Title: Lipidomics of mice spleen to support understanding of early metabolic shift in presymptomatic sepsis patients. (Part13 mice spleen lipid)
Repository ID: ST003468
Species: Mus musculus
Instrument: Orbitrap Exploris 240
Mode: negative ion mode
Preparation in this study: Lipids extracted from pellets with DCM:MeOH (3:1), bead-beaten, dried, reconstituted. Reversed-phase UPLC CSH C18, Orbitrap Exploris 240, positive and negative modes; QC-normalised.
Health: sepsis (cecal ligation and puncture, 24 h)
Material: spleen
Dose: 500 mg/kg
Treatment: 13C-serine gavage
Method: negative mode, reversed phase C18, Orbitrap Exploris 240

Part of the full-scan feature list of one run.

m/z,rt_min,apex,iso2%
829.116,5.27,2.4e5,-
220.814,5.27,1.2e5,-
831.112,5.28,4.3e5,-
835.033,5.28,4.0e5,-
928.015,5.28,2.1e5,-
904.115,5.28,1.4e5,-
489.829,5.28,1.1e5,-
789.144,5.29,6.4e5,55
203.087,5.29,6.2e5,-
815.141,5.29,3.3e5,55
203.074,5.29,2.1e5,-
201.071,5.29,1.1e5,-
903.980,5.29,1.1e5,-
632.493,5.29,1.0e5,-
802.122,5.30,4.6e5,65
833.034,5.30,3.2e5,-
876.038,5.30,3.0e5,-
834.036,5.30,2.9e5,-
893.008,5.30,2.8e5,27
901.037,5.30,2.5e5,75
891.008,5.30,2.3e5,-
653.089,5.30,2.1e5,-
866.008,5.30,1.7e5,-
744.227,5.30,1.5e5,-
905.977,5.30,1.5e5,-
902.115,5.30,1.3e5,-
836.034,5.31,2.1e5,-
930.013,5.31,1.9e5,59
903.117,5.31,1.6e5,-
828.155,5.31,1.1e5,-
745.550,5.32,3.6e5,23
907.535,5.32,1.6e5,-
729.178,5.32,1.4e5,-
839.506,5.32,1.3e5,-
938.043,5.32,1.3e5,-
800.142,5.32,1.1e5,-
848.544,5.35,2.0e5,-
799.140,5.35,1.3e5,-
828.479,5.36,1.1e5,-
966.546,5.39,1.1e5,-
